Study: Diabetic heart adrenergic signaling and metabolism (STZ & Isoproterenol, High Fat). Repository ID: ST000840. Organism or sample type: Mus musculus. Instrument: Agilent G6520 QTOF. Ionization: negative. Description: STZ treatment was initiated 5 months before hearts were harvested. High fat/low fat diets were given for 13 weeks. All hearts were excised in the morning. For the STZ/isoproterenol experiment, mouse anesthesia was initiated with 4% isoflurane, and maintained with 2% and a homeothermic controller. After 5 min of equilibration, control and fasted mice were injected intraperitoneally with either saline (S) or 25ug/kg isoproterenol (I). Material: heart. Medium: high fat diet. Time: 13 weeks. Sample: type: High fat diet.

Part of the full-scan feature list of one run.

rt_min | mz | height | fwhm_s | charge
0.18 | 248.961 | 1.2e3 | 6 | -
0.22 | 134.889 | 1.9e3 | 10 | -
0.23 | 847.596 | 9.4e2 | 14 | -
0.26 | 406.140 | 1.2e3 | 9 | -
0.26 | 465.110 | 1.0e3 | 11 | -
0.30 | 282.238 | 1.1e3 | 9 | -
0.35 | 248.964 | 1.1e3 | 23 | -
0.41 | 289.049 | 9.1e2 | 12 | -
0.43 | 391.273 | 9.7e2 | 27 | -
0.46 | 678.472 | 1.1e3 | 11 | -
0.51 | 846.572 | 1.1e3 | 13 | -
0.53 | 651.458 | 9.8e2 | 19 | -
0.56 | 331.252 | 1.1e3 | 13 | -
0.60 | 847.600 | 9.2e2 | 9 | -
0.61 | 232.912 | 9.3e2 | 41 | -
0.61 | 124.001 | 8.8e2 | 13 | -
0.61 | 233.034 | 8.8e2 | 17 | -
0.63 | 465.110 | 1.1e3 | 15 | -
0.63 | 872.555 | 9.7e2 | 34 | -
0.65 | 700.518 | 1.1e3 | 60 | -
0.65 | 271.086 | 8.4e2 | 37 | -
0.66 | 726.523 | 1.2e3 | 76 | -
0.68 | 762.495 | 1.3e3 | 54 | -
0.68 | 325.020 | 9.6e2 | 56 | -
0.78 | 680.545 | 1.5e3 | 44 | -
0.78 | 208.060 | 9.2e2 | 16 | -
0.80 | 991.923 | 9.8e2 | 109 | -
0.80 | 630.516 | 8.8e2 | 16 | -
0.83 | 679.481 | 1.2e3 | 73 | -
0.86 | 678.464 | 1.1e3 | 34 | -
0.91 | 702.475 | 2.4e3 | 80 | -
0.99 | 211.072 | 1.5e3 | 7 | -
0.99 | 683.562 | 1.1e3 | 66 | -
1.01 | 232.992 | 1.0e3 | 29 | -
1.01 | 284.254 | 8.5e2 | 51 | -
1.03 | 657.543 | 1.3e3 | 63 | 1
1.06 | 636.188 | 1.1e3 | 64 | -
1.08 | 629.515 | 1.6e3 | 49 | -
1.11 | 289.047 | 1.1e3 | 60 | -
1.18 | 116.955 | 1.0e3 | 17 | -
1.18 | 711.916 | 8.6e2 | 61 | -
1.21 | 233.033 | 9.1e2 | 18 | -
1.23 | 465.109 | 1.2e3 | 38 | -
1.28 | 208.062 | 9.4e2 | 35 | -
1.28 | 794.532 | 9.2e2 | 13 | -
1.43 | 248.962 | 1.2e3 | 68 | -
1.46 | 285.087 | 1.5e3 | 41 | -
1.51 | 591.533 | 1.6e3 | 16 | 1
1.51 | 726.520 | 1.1e3 | 19 | -
1.53 | 629.507 | 2.3e3 | 33 | -
1.53 | 618.561 | 1.3e3 | 22 | 1
1.53 | 679.490 | 1.0e3 | 15 | -
1.56 | 590.531 | 3.3e3 | 16 | -
1.56 | 684.576 | 1.4e3 | 74 | 1
1.56 | 391.274 | 1.2e3 | 54 | -
1.56 | 650.551 | 1.1e3 | 22 | -
1.57 | 794.537 | 9.8e2 | 8 | -
1.57 | 519.091 | 9.4e2 | 14 | 1
1.61 | 682.563 | 1.8e3 | 42 | -
1.61 | 445.175 | 1.5e3 | 7 | -
1.61 | 461.273 | 1.2e3 | 6 | -
1.61 | 874.500 | 1.0e3 | 51 | 1
1.61 | 630.513 | 9.9e2 | 37 | -
1.62 | 402.128 | 1.1e3 | 4 | -
1.62 | 813.492 | 8.7e2 | 25 | -
1.64 | 122.961 | 4.1e3 | 13 | -
1.64 | 232.991 | 1.2e3 | 19 | -
1.66 | 345.077 | 3.9e3 | 9 | -
1.66 | 188.931 | 2.3e3 | 14 | -
1.66 | 276.038 | 1.2e3 | 9 | -
1.66 | 331.089 | 1.1e3 | 8 | -
1.66 | 390.115 | 9.9e2 | 10 | -
1.67 | 347.075 | 2.2e3 | 9 | -
1.67 | 388.117 | 1.9e3 | 9 | -
1.67 | 339.023 | 1.8e3 | 8 | -
1.67 | 116.959 | 1.5e3 | 24 | -
1.67 | 329.080 | 1.3e3 | 9 | -
1.67 | 317.084 | 1.1e3 | 10 | -
1.67 | 489.252 | 9.6e2 | 7 | -
1.67 | 288.058 | 9.4e2 | 7 | -
1.67 | 281.099 | 8.8e2 | 7 | -
1.69 | 325.012 | 3.1e3 | 7 | -
1.69 | 249.028 | 2.1e3 | 7 | -
1.69 | 208.925 | 1.2e3 | 14 | -
1.69 | 138.935 | 9.7e2 | 13 | -
1.71 | 247.031 | 4.6e3 | 7 | -
1.71 | 274.041 | 2.8e3 | 9 | 1
1.71 | 286.898 | 1.5e3 | 11 | -
1.71 | 263.089 | 1.3e3 | 8 | -
1.71 | 470.237 | 1.1e3 | 6 | -
1.71 | 529.257 | 9.3e2 | 7 | -
1.72 | 232.914 | 3.3e3 | 11 | -
1.72 | 141.010 | 2.6e3 | 17 | -
1.72 | 327.008 | 1.4e3 | 10 | -
1.72 | 176.975 | 9.2e2 | 12 | -
1.74 | 180.919 | 9.7e2 | 12 | -
1.74 | 246.890 | 8.9e2 | 4 | -
1.76 | 357.094 | 1.8e3 | 14 | -
1.76 | 199.796 | 1.2e3 | 9 | -
1.76 | 160.835 | 1.1e3 | 14 | -
1.76 | 162.830 | 1.0e3 | 12 | -
1.77 | 195.802 | 1.5e3 | 18 | -
1.77 | 872.518 | 1.1e3 | 10 | -
1.77 | 621.293 | 1.1e3 | 6 | -
1.79 | 549.289 | 2.8e3 | 21 | -
1.79 | 965.971 | 1.9e3 | 21 | 1
1.79 | 461.176 | 1.8e3 | 14 | -
1.79 | 136.884 | 9.2e2 | 11 | -
1.79 | 204.903 | 8.9e2 | 12 | -
1.79 | 472.219 | 8.9e2 | 8 | -
1.81 | 197.799 | 1.7e3 | 11 | -
1.81 | 828.965 | 1.3e3 | 51 | -
1.81 | 561.198 | 1.1e3 | 4 | -
1.81 | 681.303 | 1.0e3 | 6 | -
1.81 | 623.298 | 9.7e2 | 8 | -
1.82 | 521.260 | 2.1e3 | 19 | -
1.82 | 469.214 | 1.9e3 | 13 | -
1.82 | 463.178 | 1.4e3 | 8 | -
1.82 | 417.060 | 1.3e3 | 5 | -
1.84 | 600.494 | 2.7e3 | 16 | 1
1.84 | 517.209 | 2.5e3 | 7 | -
1.84 | 523.272 | 1.8e3 | 36 | -
1.84 | 703.471 | 1.7e3 | 7 | -
1.84 | 547.278 | 1.7e3 | 19 | 1
1.84 | 675.459 | 1.5e3 | 11 | -
1.84 | 630.512 | 1.4e3 | 11 | -
1.84 | 516.249 | 1.0e3 | 5 | -
1.84 | 573.285 | 9.1e2 | 18 | -
1.84 | 453.199 | 8.9e2 | 7 | -
1.86 | 459.241 | 3.3e3 | 13 | -
1.86 | 517.200 | 2.7e3 | 18 | -
1.86 | 491.212 | 2.1e3 | 13 | -
1.86 | 537.239 | 1.2e3 | 11 | -
1.86 | 585.189 | 1.2e3 | 9 | -
1.86 | 470.232 | 1.0e3 | 5 | -
1.86 | 527.280 | 9.4e2 | 5 | -
1.87 | 506.307 | 3.4e3 | 19 | -
1.87 | 431.204 | 3.2e3 | 17 | 1
1.87 | 493.208 | 2.7e3 | 20 | -
1.87 | 508.240 | 2.7e3 | 16 | -
1.87 | 540.310 | 2.4e3 | 17 | -
1.87 | 489.221 | 2.4e3 | 14 | -
1.87 | 533.280 | 2.2e3 | 5 | -
1.87 | 508.314 | 2.1e3 | 6 | -
1.87 | 440.246 | 2.0e3 | 9 | -
1.87 | 539.212 | 1.6e3 | 11 | -
1.87 | 603.942 | 1.5e3 | 40 | -
1.87 | 180.012 | 1.3e3 | 15 | -
1.87 | 492.239 | 1.2e3 | 10 | -
1.87 | 612.285 | 1.2e3 | 18 | -
1.87 | 536.252 | 1.2e3 | 6 | -
1.87 | 588.267 | 1.2e3 | 11 | -
1.87 | 591.304 | 1.1e3 | 12 | -
1.87 | 685.584 | 9.9e2 | 8 | -
1.87 | 279.048 | 9.1e2 | 6 | -
1.89 | 575.308 | 4.5e3 | 22 | -
1.89 | 507.235 | 3.5e3 | 13 | -
1.89 | 559.313 | 2.6e3 | 14 | -
1.89 | 484.240 | 2.4e3 | 19 | -
1.89 | 509.243 | 2.0e3 | 14 | -
1.89 | 491.218 | 1.8e3 | 18 | -
1.89 | 568.325 | 1.8e3 | 15 | -
1.89 | 523.279 | 1.7e3 | 16 | -
1.89 | 455.204 | 1.6e3 | 16 | -
1.89 | 487.196 | 1.5e3 | 15 | -
1.89 | 520.307 | 1.5e3 | 11 | -
1.89 | 612.294 | 1.4e3 | 8 | -
1.89 | 487.275 | 1.4e3 | 9 | -
1.89 | 514.293 | 1.3e3 | 16 | -
1.89 | 471.224 | 1.2e3 | 16 | -
1.89 | 472.206 | 1.2e3 | 10 | -
1.89 | 490.246 | 1.0e3 | 8 | -
1.89 | 1002.554 | 1.0e3 | 8 | -
1.89 | 705.969 | 9.0e2 | 17 | -
1.89 | 544.299 | 8.7e2 | 6 | -
1.89 | 1121.615 | 8.7e2 | 14 | -
1.91 | 504.293 | 4.4e3 | 20 | -
1.91 | 441.273 | 4.3e3 | 10 | -
1.91 | 495.219 | 2.6e3 | 20 | -
1.91 | 529.277 | 2.4e3 | 7 | -
1.91 | 560.312 | 2.3e3 | 15 | -
1.91 | 441.123 | 2.2e3 | 15 | -
1.91 | 596.284 | 2.0e3 | 19 | 1
1.91 | 468.229 | 1.8e3 | 8 | -
1.91 | 460.244 | 1.8e3 | 16 | -
1.91 | 485.253 | 1.7e3 | 5 | -
1.91 | 568.317 | 1.6e3 | 19 | -
1.91 | 976.538 | 1.6e3 | 13 | 1
1.91 | 632.333 | 1.5e3 | 19 | -
1.91 | 466.301 | 1.5e3 | 12 | -
1.91 | 538.311 | 1.4e3 | 7 | -
1.91 | 572.284 | 1.3e3 | 15 | -
1.91 | 693.951 | 1.3e3 | 32 | -
1.91 | 590.274 | 1.3e3 | 8 | -
1.91 | 608.331 | 1.2e3 | 14 | -
1.91 | 621.301 | 1.1e3 | 14 | -
1.91 | 1048.539 | 1.0e3 | 11 | -
1.91 | 564.299 | 1.0e3 | 12 | -
1.91 | 663.288 | 8.7e2 | 12 | -
1.92 | 551.308 | 4.0e3 | 19 | -
1.92 | 542.319 | 3.9e3 | 8 | -
1.92 | 585.330 | 3.7e3 | 16 | -
1.92 | 494.305 | 3.7e3 | 19 | 1
1.92 | 574.295 | 3.3e3 | 19 | -
1.92 | 152.989 | 3.1e3 | 17 | -
1.92 | 242.169 | 2.1e3 | 5 | -
1.92 | 511.206 | 1.8e3 | 13 | -
1.92 | 553.185 | 1.6e3 | 12 | -
1.92 | 497.216 | 1.3e3 | 7 | -
1.92 | 515.322 | 1.3e3 | 14 | -
1.92 | 1024.542 | 1.2e3 | 8 | -
1.92 | 537.250 | 1.1e3 | 12 | -
1.92 | 1097.606 | 1.1e3 | 12 | -
1.92 | 952.543 | 1.1e3 | 13 | -
1.92 | 570.319 | 1.0e3 | 9 | -
1.92 | 496.252 | 9.2e2 | 8 | -
1.92 | 1099.609 | 8.9e2 | 11 | -
1.92 | 469.929 | 8.9e2 | 18 | -
1.92 | 1000.538 | 8.8e2 | 11 | -
1.94 | 483.235 | 4.9e3 | 17 | -
1.94 | 419.269 | 4.3e3 | 15 | 1
1.94 | 410.226 | 3.7e3 | 16 | -
1.94 | 550.293 | 2.9e3 | 17 | -
1.94 | 394.252 | 2.4e3 | 15 | -
1.94 | 533.289 | 2.3e3 | 9 | -
1.94 | 515.218 | 2.0e3 | 12 | -
1.94 | 434.228 | 1.9e3 | 18 | -
1.94 | 564.521 | 1.6e3 | 10 | 1
1.94 | 479.287 | 1.5e3 | 17 | -
1.94 | 319.123 | 1.5e3 | 20 | -
1.94 | 569.310 | 1.0e3 | 6 | -
1.94 | 522.311 | 9.8e2 | 6 | -
1.94 | 1123.621 | 8.7e2 | 9 | -
1.94 | 467.307 | 8.6e2 | 11 | -
1.94 | 192.060 | 8.4e2 | 20 | -
1.94 | 501.270 | 8.4e2 | 9 | -
1.96 | 793.533 | 4.1e3 | 20 | -
1.96 | 581.939 | 3.3e3 | 19 | -
1.96 | 508.320 | 2.6e3 | 12 | 1
1.96 | 287.149 | 2.4e3 | 23 | -
1.96 | 455.298 | 1.6e3 | 10 | -
1.96 | 513.302 | 1.6e3 | 11 | -
1.96 | 601.298 | 1.6e3 | 7 | -
1.96 | 146.074 | 1.3e3 | 19 | -
1.96 | 421.281 | 1.3e3 | 7 | -
1.96 | 357.919 | 1.3e3 | 18 | -
1.96 | 590.289 | 1.3e3 | 23 | -
1.96 | 535.207 | 1.2e3 | 5 | -
1.96 | 425.192 | 1.1e3 | 15 | -
1.96 | 638.267 | 1.1e3 | 5 | -
1.96 | 443.125 | 1.1e3 | 8 | -
1.96 | 384.239 | 1.0e3 | 11 | -
1.96 | 296.249 | 9.8e2 | 6 | -
1.96 | 386.306 | 8.8e2 | 9 | -
1.96 | 760.502 | 8.8e2 | 12 | -
1.96 | 1169.606 | 8.5e2 | 12 | -
1.97 | 322.263 | 2.8e3 | 14 | -
1.97 | 308.261 | 2.5e3 | 10 | -
1.97 | 539.332 | 2.3e3 | 11 | -
1.97 | 295.245 | 1.9e3 | 17 | -
1.97 | 403.277 | 1.9e3 | 4 | -
1.97 | 157.115 | 1.6e3 | 17 | -
1.97 | 468.234 | 1.5e3 | 11 | -
1.97 | 563.309 | 1.5e3 | 12 | -
1.97 | 315.275 | 1.5e3 | 14 | -
1.97 | 341.287 | 1.3e3 | 13 | -
1.97 | 60.014 | 1.2e3 | 18 | -
1.97 | 115.035 | 9.3e2 | 8 | -
1.97 | 59.081 | 9.3e2 | 18 | -
1.97 | 323.182 | 9.2e2 | 8 | -
1.97 | 788.514 | 8.9e2 | 30 | -
1.99 | 465.302 | 4.3e3 | 15 | -
1.99 | 326.293 | 3.4e3 | 15 | -
1.99 | 542.325 | 2.9e3 | 8 | -
1.99 | 265.100 | 2.3e3 | 16 | -
1.99 | 313.243 | 2.3e3 | 9 | -
1.99 | 324.278 | 2.2e3 | 14 | -
1.99 | 662.271 | 1.7e3 | 12 | -
1.99 | 395.253 | 1.5e3 | 11 | -
1.99 | 278.205 | 1.0e3 | 9 | -
1.99 | 113.018 | 1.0e3 | 7 | -
1.99 | 287.224 | 9.8e2 | 8 | -
1.99 | 360.249 | 9.2e2 | 12 | -
1.99 | 385.159 | 8.5e2 | 7 | -
2.01 | 401.276 | 4.2e3 | 4 | -
2.01 | 443.310 | 3.0e3 | 8 | -
2.01 | 298.263 | 2.6e3 | 15 | -
2.01 | 265.243 | 2.4e3 | 14 | -
2.01 | 341.200 | 2.3e3 | 16 | -
2.01 | 123.005 | 2.2e3 | 17 | -
2.01 | 279.113 | 2.0e3 | 13 | -
2.01 | 892.579 | 1.5e3 | 19 | 1
2.01 | 314.087 | 1.5e3 | 10 | -
2.01 | 289.131 | 1.5e3 | 11 | -
2.01 | 588.258 | 1.3e3 | 9 | -
2.01 | 323.272 | 1.2e3 | 11 | -
2.01 | 636.243 | 1.2e3 | 10 | -
2.01 | 387.256 | 1.0e3 | 13 | -
2.01 | 850.479 | 9.9e2 | 10 | -
2.01 | 698.495 | 9.7e2 | 20 | -
2.01 | 812.501 | 9.4e2 | 7 | -
2.01 | 362.261 | 9.2e2 | 11 | -
2.01 | 357.265 | 9.1e2 | 10 | -
2.02 | 269.235 | 2.7e3 | 11 | -
2.02 | 213.116 | 1.9e3 | 14 | -
2.02 | 459.302 | 1.9e3 | 8 | -
2.02 | 345.262 | 1.8e3 | 10 | -
2.02 | 644.571 | 1.3e3 | 14 | -
2.02 | 632.578 | 1.3e3 | 6 | 1
2.02 | 217.113 | 1.0e3 | 10 | -
2.02 | 700.532 | 1.0e3 | 15 | -
2.04 | 277.204 | 3.5e3 | 17 | -
2.04 | 168.059 | 2.2e3 | 15 | -
2.04 | 521.264 | 1.5e3 | 21 | -
2.04 | 170.021 | 1.5e3 | 16 | -
2.04 | 145.041 | 1.3e3 | 15 | -
2.04 | 341.292 | 1.3e3 | 7 | -
2.04 | 366.320 | 1.2e3 | 8 | -
2.04 | 593.331 | 1.0e3 | 5 | -
2.04 | 357.269 | 9.8e2 | 7 | -
2.04 | 404.288 | 9.3e2 | 9 | -
2.04 | 146.019 | 8.9e2 | 15 | -
2.06 | 634.593 | 2.7e3 | 14 | 1
2.06 | 343.213 | 2.5e3 | 15 | -
2.06 | 620.578 | 2.2e3 | 11 | 1
2.06 | 93.030 | 2.1e3 | 15 | -
2.06 | 601.308 | 1.2e3 | 13 | -
2.07 | 134.042 | 2.2e3 | 17 | -
2.07 | 343.306 | 2.1e3 | 12 | -
2.07 | 112.046 | 1.8e3 | 19 | -
2.07 | 673.517 | 9.7e2 | 10 | -
2.07 | 793.281 | 8.9e2 | 11 | -
2.09 | 163.054 | 4.6e3 | 19 | -
2.09 | 285.089 | 3.9e3 | 13 | -
2.09 | 359.106 | 1.8e3 | 9 | -
2.09 | 241.070 | 1.8e3 | 11 | -
2.09 | 479.174 | 1.5e3 | 8 | -
2.09 | 505.292 | 1.0e3 | 6 | -
2.11 | 267.256 | 4.9e3 | 12 | -
2.11 | 646.593 | 4.2e3 | 11 | 1
2.11 | 371.053 | 3.8e3 | 8 | -
2.11 | 599.215 | 3.3e3 | 16 | -
2.11 | 725.513 | 3.0e3 | 20 | 1
2.11 | 144.039 | 2.8e3 | 23 | -
2.11 | 648.607 | 2.5e3 | 12 | 1
2.11 | 149.002 | 2.3e3 | 9 | -
2.11 | 643.554 | 2.2e3 | 8 | -
2.11 | 660.242 | 2.2e3 | 23 | -
2.11 | 708.618 | 2.1e3 | 8 | -
2.11 | 402.305 | 1.4e3 | 11 | -
2.11 | 91.018 | 1.3e3 | 12 | -
2.11 | 373.279 | 1.3e3 | 18 | -
2.11 | 715.566 | 1.3e3 | 20 | -
2.12 | 706.609 | 3.4e3 | 8 | -
2.12 | 699.495 | 1.9e3 | 26 | -
2.12 | 372.056 | 1.9e3 | 9 | -
2.12 | 263.106 | 1.7e3 | 9 | -
2.12 | 817.613 | 1.4e3 | 22 | -
2.12 | 676.506 | 1.4e3 | 12 | -
2.12 | 493.226 | 1.2e3 | 12 | -
2.14 | 108.991 | 3.4e3 | 23 | -
2.14 | 748.507 | 2.9e3 | 10 | 1
2.14 | 603.495 | 1.7e3 | 6 | -
2.14 | 449.164 | 1.7e3 | 30 | -
2.14 | 819.581 | 1.2e3 | 9 | -
2.14 | 897.579 | 1.1e3 | 5 | -
2.16 | 868.539 | 4.9e3 | 9 | -
2.16 | 277.049 | 4.8e3 | 28 | -
2.16 | 794.564 | 4.7e3 | 13 | -
2.16 | 872.565 | 4.5e3 | 8 | 1
2.16 | 222.089 | 4.1e3 | 20 | -
2.16 | 795.569 | 3.9e3 | 12 | 1
2.16 | 870.544 | 3.9e3 | 9 | 1
2.16 | 823.600 | 3.0e3 | 11 | 1
2.16 | 849.625 | 2.7e3 | 9 | -
2.16 | 847.612 | 2.7e3 | 12 | 1
2.16 | 820.553 | 2.7e3 | 10 | -
2.16 | 600.496 | 2.4e3 | 6 | -
2.16 | 438.236 | 2.1e3 | 7 | -
2.16 | 834.558 | 2.0e3 | 5 | -
2.16 | 760.517 | 1.8e3 | 11 | 1
2.16 | 778.549 | 1.8e3 | 14 | -
2.16 | 256.050 | 1.8e3 | 8 | -
2.16 | 1009.716 | 1.6e3 | 8 | 1
2.16 | 804.551 | 1.5e3 | 13 | -
2.16 | 754.533 | 1.4e3 | 16 | -
2.16 | 509.342 | 1.4e3 | 8 | -
2.16 | 819.591 | 1.3e3 | 20 | -
2.16 | 851.624 | 1.2e3 | 8 | -
2.16 | 898.582 | 1.2e3 | 7 | 1
2.16 | 746.493 | 1.1e3 | 23 | -
2.16 | 816.533 | 1.1e3 | 12 | -
2.16 | 304.052 | 1.0e3 | 12 | -
2.16 | 770.534 | 9.8e2 | 10 | -
2.17 | 668.554 | 4.6e3 | 16 | -
2.17 | 421.129 | 4.1e3 | 15 | 1
2.17 | 513.319 | 4.0e3 | 8 | -
2.17 | 729.503 | 3.9e3 | 12 | -
2.17 | 652.496 | 3.7e3 | 7 | -
2.17 | 707.511 | 3.3e3 | 11 | 1
